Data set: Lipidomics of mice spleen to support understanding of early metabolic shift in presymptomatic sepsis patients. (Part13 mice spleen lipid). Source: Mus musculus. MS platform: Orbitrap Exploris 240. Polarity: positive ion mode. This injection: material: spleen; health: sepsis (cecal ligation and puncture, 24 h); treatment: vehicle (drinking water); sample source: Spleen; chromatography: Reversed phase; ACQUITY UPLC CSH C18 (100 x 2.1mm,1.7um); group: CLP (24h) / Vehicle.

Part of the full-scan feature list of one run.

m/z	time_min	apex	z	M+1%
930.610	7.36	1.2e6	-	-
1193.826	7.36	7.4e5	-	-
802.549	7.36	7.3e5	-	-
756.549	7.36	4.5e5	-	-
768.591	7.37	2.9e6	1	51
855.662	7.37	5.6e5	-	-
889.525	7.38	4.9e5	-	-
873.546	7.38	4.2e5	-	-
826.608	7.38	3.4e5	-	-
935.514	7.38	3.2e5	-	-
836.607	7.39	1.2e6	1	35
770.511	7.39	9.0e5	1	58
966.531	7.39	5.3e5	-	-
938.532	7.39	4.4e5	-	-
856.581	7.41	4.4e5	-	-
884.613	7.41	3.9e5	-	-
371.241	7.41	3.7e5	-	-
835.604	7.42	3.2e6	-	-
722.513	7.42	1.1e6	1	56
549.414	7.45	3.4e5	1	39
986.219	7.45	2.7e5	-	-
540.535	7.46	1.2e6	1	37
572.489	7.46	4.0e5	-	-
659.528	7.47	9.0e5	1	54
680.481	7.47	7.5e5	1	51
565.387	7.47	4.4e5	1	33
652.450	7.47	2.7e5	-	-
544.457	7.48	7.3e5	1	41
819.262	7.49	1.4e6	-	-
586.439	7.49	7.7e5	1	30
755.579	7.49	3.7e5	-	-
899.273	7.50	5.0e5	-	-
892.260	7.50	4.8e5	-	-
865.650	7.50	2.9e5	-	-
857.185	7.51	3.5e6	1	77
766.561	7.51	1.7e6	-	-
879.244	7.51	1.4e6	-	-
788.232	7.51	9.4e5	1	72
893.258	7.51	6.5e5	-	-
727.572	7.51	3.6e5	-	-
609.593	7.51	3.6e5	-	-
866.643	7.51	3.1e5	-	-
714.250	7.51	2.8e5	-	-
873.160	7.52	3.7e6	1	74
864.231	7.52	1.5e6	1	70
878.244	7.52	1.5e6	-	-
577.519	7.52	7.3e5	1	37
914.197	7.52	5.2e5	-	-
858.130	7.52	4.4e5	-	-
863.565	7.52	3.4e5	1	79
898.275	7.53	1.3e6	-	-
558.486	7.53	9.3e5	1	36
841.153	7.53	3.9e5	-	-
536.504	7.55	2.2e6	1	42
767.564	7.55	8.3e5	-	-
754.574	7.55	6.3e5	-	-
892.539	7.55	5.9e5	-	-
859.129	7.55	4.6e5	-	-
898.555	7.55	3.8e5	-	-
518.493	7.56	1.5e6	1	31
880.591	7.56	1.3e6	1	55
818.607	7.56	1.3e6	1	46
834.529	7.56	8.3e5	-	-
912.199	7.56	8.2e5	1	77
774.544	7.56	7.0e5	1	48
850.491	7.56	4.8e5	-	-
821.265	7.56	3.7e5	-	-
686.219	7.57	3.5e6	1	68
722.553	7.57	3.3e6	1	40
846.540	7.57	1.8e6	1	47
788.543	7.57	6.6e5	-	-
803.163	7.57	3.7e5	-	-
202.149	7.57	2.9e5	-	-
603.534	7.57	2.9e5	-	-
738.529	7.58	7.6e5	1	67
682.563	7.58	6.7e5	-	-
802.550	7.58	4.2e5	-	-
795.069	7.58	3.6e5	-	-
720.552	7.59	1.7e6	-	-
759.501	7.59	1.4e6	-	-
1481.122	7.59	4.5e5	-	-
423.770	7.59	3.3e5	-	-
817.623	7.60	7.2e5	-	-
802.161	7.60	5.5e5	-	-
820.584	7.60	5.4e5	-	-
777.540	7.61	1.4e6	1	59
203.086	7.61	1.3e6	-	-
789.544	7.61	6.0e5	-	-
1159.832	7.61	3.9e5	-	-
227.452	7.61	3.8e5	-	-
683.568	7.61	3.7e5	-	-
283.175	7.61	2.7e5	-	-
842.522	7.62	1.9e6	1	50
848.544	7.62	1.1e6	1	64
398.762	7.62	1.0e6	2	53
781.056	7.62	9.4e5	-	-
769.557	7.62	9.4e5	2	128
910.511	7.62	9.2e5	-	-
917.545	7.62	6.8e5	-	-
865.531	7.62	4.6e5	-	-
781.600	7.62	4.1e5	-	-
840.562	7.63	8.5e5	-	-
831.657	7.63	8.4e5	1	51
1156.322	7.63	8.3e5	2	122
1148.336	7.63	7.5e5	2	144
1182.332	7.63	6.5e5	2	163
1207.834	7.63	5.2e5	-	-
1221.305	7.63	3.8e5	-	-
227.448	7.63	3.8e5	-	-
803.249	7.64	9.6e5	-	-
802.246	7.64	8.4e5	-	-
721.556	7.64	8.4e5	-	-
758.222	7.64	8.1e5	1	73
790.249	7.64	7.0e5	-	-
747.188	7.64	6.6e5	-	-
862.285	7.64	6.3e5	-	-
986.220	7.64	5.2e5	1	77
1149.839	7.64	4.2e5	-	-
713.198	7.64	3.4e5	-	-
438.379	7.64	3.2e5	-	-
628.193	7.64	3.2e5	-	-
388.254	7.64	2.9e5	-	-
686.182	7.65	7.7e5	1	49
552.499	7.65	5.3e5	-	-
1159.334	7.65	4.5e5	-	-
833.585	7.65	4.1e5	-	-
778.049	7.66	1.1e6	-	-
1149.343	7.66	7.9e5	-	-
811.541	7.66	5.7e5	-	-
712.205	7.66	5.3e5	-	-
726.162	7.66	4.9e5	-	-
942.528	7.66	4.0e5	-	-
482.405	7.66	3.0e5	-	-
781.187	7.68	3.1e6	1	66
780.586	7.68	8.4e5	-	-
914.529	7.68	6.1e5	1	39
711.204	7.68	5.6e5	-	-
863.285	7.68	5.1e5	1	76
816.622	7.68	5.1e5	-	-
526.431	7.68	4.2e5	-	-
512.416	7.68	2.8e5	-	-
797.162	7.69	3.3e6	1	66
690.508	7.69	1.0e6	1	36
725.165	7.69	4.7e5	-	-
667.177	7.70	4.0e5	-	-
833.294	7.71	7.0e5	1	67
832.296	7.71	6.5e5	-	-
724.528	7.75	3.1e5	-	-
710.511	7.77	3.7e5	-	-
686.219	7.80	1.7e6	-	-
971.733	7.81	3.0e5	-	-
704.560	7.81	2.6e5	-	-
742.283	7.82	9.3e5	1	70
955.756	7.82	6.1e5	1	79
689.216	7.82	4.0e5	1	54
446.121	7.82	2.8e5	-	-
951.805	7.82	2.8e5	-	-
687.219	7.83	1.3e6	-	-
721.163	7.84	5.2e5	1	59
714.251	7.84	5.1e5	1	58
880.261	7.85	1.6e6	-	-
881.261	7.85	1.6e6	1	77
908.293	7.85	1.4e6	-	-
717.590	7.85	1.1e6	1	43
688.217	7.85	1.1e6	-	-
593.158	7.85	1.0e6	1	55
894.276	7.85	9.2e5	1	72
940.227	7.85	7.8e5	1	67
817.553	7.85	5.7e5	1	48
950.802	7.85	4.3e5	-	-
826.491	7.85	3.4e5	1	39
819.193	7.85	2.9e5	-	-
411.770	7.85	2.7e5	-	-
820.585	7.86	1.7e6	1	49
912.198	7.86	1.4e6	1	73
909.294	7.86	1.3e6	1	81
968.257	7.86	5.4e5	1	80
857.185	7.86	4.8e5	1	73
873.161	7.86	4.8e5	1	80
810.525	7.86	4.7e5	-	-
868.539	7.86	4.7e5	1	52
838.197	7.86	4.0e5	1	35
874.556	7.86	3.6e5	1	49
746.570	7.86	3.4e5	-	-
856.584	7.87	1.3e6	1	58
778.472	7.87	5.6e5	1	37
817.191	7.87	4.0e5	-	-
816.592	7.87	3.9e5	1	69
818.195	7.87	3.4e5	-	-
846.456	7.87	3.3e5	1	47
824.473	7.87	3.0e5	-	-
822.541	7.88	1.8e6	1	50
816.551	7.88	1.0e6	-	-
813.610	7.88	4.6e5	1	46
843.636	7.88	3.4e5	-	-
897.275	7.88	2.9e5	-	-
534.725	7.88	2.6e5	-	-
1480.039	7.89	3.9e5	1	81
774.545	7.89	3.8e5	1	66
807.570	7.90	3.7e6	-	-
